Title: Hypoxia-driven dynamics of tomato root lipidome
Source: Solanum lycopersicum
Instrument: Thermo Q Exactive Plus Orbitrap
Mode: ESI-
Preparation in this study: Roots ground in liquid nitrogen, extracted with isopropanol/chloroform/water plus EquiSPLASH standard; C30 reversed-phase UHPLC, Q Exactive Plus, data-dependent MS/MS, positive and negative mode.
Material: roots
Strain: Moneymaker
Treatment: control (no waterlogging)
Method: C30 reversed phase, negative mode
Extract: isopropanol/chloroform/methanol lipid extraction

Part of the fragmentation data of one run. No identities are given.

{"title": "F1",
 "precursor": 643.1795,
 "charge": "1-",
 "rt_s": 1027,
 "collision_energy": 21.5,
 "msms": [[100.9322, 19], [115.9194, 47], [158.9744, 100], [164.1263, 3], [180.8715, 3], [193.9862, 3], [288.7522, 3]]}

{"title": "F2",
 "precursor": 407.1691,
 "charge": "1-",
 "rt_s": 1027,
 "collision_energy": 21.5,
 "msms": [[112.9841, 100], [188.9385, 7], [211.0453, 5], [267.7144, 7]]}

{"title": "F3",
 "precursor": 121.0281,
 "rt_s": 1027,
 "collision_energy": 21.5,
 "msms": [[69.0930, 57], [94.0285, 5], [121.0282, 100]]}

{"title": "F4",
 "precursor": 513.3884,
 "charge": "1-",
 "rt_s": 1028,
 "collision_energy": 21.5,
 "msms": [[57.0444, 5], [128.8840, 1], [130.0307, 1], [147.0551, 3], [163.0325, 19], [239.9758, 1], [485.3922, 10], [494.6732, 1], [513.3880, 100]]}

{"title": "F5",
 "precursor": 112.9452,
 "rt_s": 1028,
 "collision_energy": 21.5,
 "msms": [[68.9942, 100]]}

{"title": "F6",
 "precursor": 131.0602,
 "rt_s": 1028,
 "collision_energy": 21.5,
 "msms": [[85.0644, 10], [87.0436, 28], [98.9376, 4], [99.9244, 16], [113.9249, 62], [131.0601, 100]]}

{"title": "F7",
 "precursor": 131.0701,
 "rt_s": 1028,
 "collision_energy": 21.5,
 "msms": [[54.0365, 4], [69.0336, 5], [85.0646, 16], [87.0437, 42], [91.0500, 4], [98.9378, 7], [99.9243, 34], [113.9248, 100], [131.0701, 34]]}

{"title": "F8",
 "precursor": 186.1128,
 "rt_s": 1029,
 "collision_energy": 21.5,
 "msms": [[73.9064, 2], [125.0959, 58], [127.8877, 2], [133.0745, 2], [141.9048, 2], [142.0944, 2], [142.8970, 13], [158.8919, 18], [169.0860, 3], [186.1127, 100]]}

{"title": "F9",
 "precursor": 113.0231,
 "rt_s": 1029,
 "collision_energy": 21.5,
 "msms": [[68.9942, 100]]}

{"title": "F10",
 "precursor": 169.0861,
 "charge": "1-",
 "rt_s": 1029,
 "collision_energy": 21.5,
 "msms": [[71.0486, 8], [83.0486, 4], [97.0646, 7], [125.0597, 9], [125.0958, 100], [126.0992, 5], [137.8457, 3], [141.0911, 4], [162.8748, 3], [169.0861, 42]]}

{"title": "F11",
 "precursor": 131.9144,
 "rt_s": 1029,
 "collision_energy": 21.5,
 "msms": [[99.9243, 8], [100.9321, 6], [115.9193, 100]]}

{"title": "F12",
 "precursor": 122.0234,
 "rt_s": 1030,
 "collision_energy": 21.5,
 "msms": [[94.0283, 36], [114.0564, 4], [122.0236, 100]]}

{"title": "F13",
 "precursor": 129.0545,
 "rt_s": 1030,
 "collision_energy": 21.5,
 "msms": [[84.9838, 39], [85.0280, 100], [99.9243, 70], [112.0388, 18], [129.0545, 42]]}

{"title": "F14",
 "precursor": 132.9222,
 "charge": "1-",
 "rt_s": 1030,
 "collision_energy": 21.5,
 "msms": [[70.9181, 2], [100.9321, 8], [115.9193, 100], [116.9195, 4], [132.9221, 19]]}

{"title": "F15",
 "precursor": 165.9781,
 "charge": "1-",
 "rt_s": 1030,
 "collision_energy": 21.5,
 "msms": [[57.9744, 1], [134.0057, 1], [165.9781, 100]]}

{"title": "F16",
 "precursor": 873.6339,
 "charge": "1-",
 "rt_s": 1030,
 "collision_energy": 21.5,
 "msms": [[163.0325, 100], [873.6342, 3]]}

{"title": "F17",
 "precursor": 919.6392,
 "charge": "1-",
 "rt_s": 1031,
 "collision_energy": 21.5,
 "msms": [[163.0325, 100], [279.2329, 2], [280.2361, 4], [701.4930, 5], [866.0961, 2], [873.6385, 11]]}

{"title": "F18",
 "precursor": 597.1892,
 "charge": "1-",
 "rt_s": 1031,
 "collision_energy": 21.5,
 "msms": [[83.9035, 3], [83.9083, 3], [100.9323, 16], [112.9842, 10], [115.9194, 42], [158.9745, 100], [166.8737, 4], [278.0194, 4], [310.7179, 4], [448.0950, 4], [574.5641, 4]]}

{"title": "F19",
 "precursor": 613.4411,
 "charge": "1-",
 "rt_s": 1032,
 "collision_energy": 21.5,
 "msms": [[71.0308, 6], [147.0555, 3], [162.0244, 5], [163.0326, 37], [167.8331, 1], [191.9919, 1], [245.0750, 22], [254.0668, 2], [500.3825, 2], [516.0626, 2], [585.4470, 11], [595.4291, 8], [613.4407, 100]]}

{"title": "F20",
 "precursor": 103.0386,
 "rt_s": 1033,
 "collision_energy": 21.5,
 "msms": [[57.0331, 100], [59.0487, 23], [99.9245, 19], [100.9245, 32], [103.0386, 32]]}

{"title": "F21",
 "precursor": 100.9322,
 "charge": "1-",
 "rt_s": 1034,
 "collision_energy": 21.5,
 "msms": [[99.9243, 33], [100.9246, 30], [100.9321, 100], [100.9639, 1]]}

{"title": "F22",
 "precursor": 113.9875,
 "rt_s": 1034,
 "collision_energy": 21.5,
 "msms": [[59.0487, 3], [68.9942, 100], [69.9976, 84], [70.0284, 2], [70.8913, 8], [97.9298, 21], [113.9876, 20]]}

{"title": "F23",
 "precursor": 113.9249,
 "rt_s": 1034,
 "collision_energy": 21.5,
 "msms": [[57.0329, 2], [59.0487, 2], [68.9942, 61], [69.9976, 57], [70.0284, 1], [97.9299, 13], [113.9249, 100]]}

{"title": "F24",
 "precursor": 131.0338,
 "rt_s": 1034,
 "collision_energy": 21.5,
 "msms": [[85.0646, 16], [87.0436, 40], [98.9382, 7], [99.9242, 26], [113.0228, 5], [113.9248, 100], [131.0338, 26]]}

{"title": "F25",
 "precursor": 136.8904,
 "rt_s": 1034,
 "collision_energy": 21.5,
 "msms": [[71.0049, 3], [71.0690, 12], [88.8727, 2], [93.0331, 29], [108.0194, 3], [136.8905, 100]]}

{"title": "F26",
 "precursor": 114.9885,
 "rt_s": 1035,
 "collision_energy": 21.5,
 "msms": [[68.9943, 22], [97.9297, 12], [99.9243, 100], [114.9888, 3]]}

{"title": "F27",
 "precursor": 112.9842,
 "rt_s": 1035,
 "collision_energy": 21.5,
 "msms": [[68.9942, 100], [112.9842, 10]]}

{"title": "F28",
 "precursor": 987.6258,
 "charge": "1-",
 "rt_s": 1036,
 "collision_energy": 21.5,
 "msms": [[68.9942, 16], [112.9842, 100], [115.9197, 2], [158.9744, 3]]}

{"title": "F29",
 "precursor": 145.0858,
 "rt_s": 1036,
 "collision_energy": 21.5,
 "msms": [[83.0488, 3], [99.9242, 6], [100.9322, 65], [101.0595, 5], [101.9323, 6], [115.9193, 100], [116.9194, 10], [116.9273, 4], [145.0859, 4]]}

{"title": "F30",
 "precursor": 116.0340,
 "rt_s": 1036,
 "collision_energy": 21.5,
 "msms": [[99.9243, 100], [100.9243, 6]]}

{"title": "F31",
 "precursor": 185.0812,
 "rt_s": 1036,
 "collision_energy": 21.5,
 "msms": [[57.9741, 4], [59.0122, 5], [97.9143, 5], [123.0804, 10], [125.0960, 13], [140.8987, 68], [141.0908, 68], [156.8938, 100], [157.8551, 4], [168.1202, 4], [172.9048, 5], [185.0813, 37]]}

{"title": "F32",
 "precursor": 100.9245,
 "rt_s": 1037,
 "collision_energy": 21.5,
 "msms": [[99.9244, 30], [100.8980, 1], [100.9246, 30], [100.9322, 100], [100.9631, 1]]}

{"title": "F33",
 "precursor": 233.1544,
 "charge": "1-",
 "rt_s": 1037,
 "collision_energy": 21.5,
 "msms": [[82.9889, 1], [83.0484, 1], [97.0642, 1], [101.9333, 1], [159.0652, 2], [160.7990, 1], [188.9420, 1], [200.9387, 1], [233.1541, 100]]}

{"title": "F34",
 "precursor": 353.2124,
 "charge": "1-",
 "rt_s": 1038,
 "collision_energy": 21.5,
 "msms": [[133.1626, 2], [150.0653, 2], [169.9624, 2], [177.0924, 2], [261.2367, 2], [306.1615, 2], [353.2123, 100]]}

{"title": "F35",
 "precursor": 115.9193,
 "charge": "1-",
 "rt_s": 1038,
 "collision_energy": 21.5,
 "msms": [[99.9244, 13], [115.9194, 100]]}

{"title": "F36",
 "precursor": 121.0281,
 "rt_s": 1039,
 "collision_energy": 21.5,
 "msms": [[75.9904, 2], [94.0284, 8], [121.0282, 100]]}

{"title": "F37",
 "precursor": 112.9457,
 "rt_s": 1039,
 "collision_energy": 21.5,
 "msms": [[68.9942, 100]]}

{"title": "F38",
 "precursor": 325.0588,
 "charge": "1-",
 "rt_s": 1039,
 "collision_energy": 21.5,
 "msms": [[66.9691, 2], [68.9362, 25], [68.9405, 33], [122.0990, 2], [130.0893, 2], [162.0248, 31], [163.0327, 18], [175.8654, 6], [285.3562, 2], [325.0589, 100]]}

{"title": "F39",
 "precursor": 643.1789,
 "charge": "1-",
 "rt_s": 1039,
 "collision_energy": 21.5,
 "msms": [[69.9132, 32], [80.0754, 3], [100.9322, 21], [111.1447, 3], [115.9193, 48], [158.9745, 100], [254.7372, 3], [263.9077, 3], [264.1957, 3], [269.7499, 3], [278.8218, 3], [438.2304, 3]]}

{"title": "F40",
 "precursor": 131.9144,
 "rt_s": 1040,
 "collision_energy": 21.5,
 "msms": [[99.9242, 8], [100.9320, 5], [115.9194, 100]]}
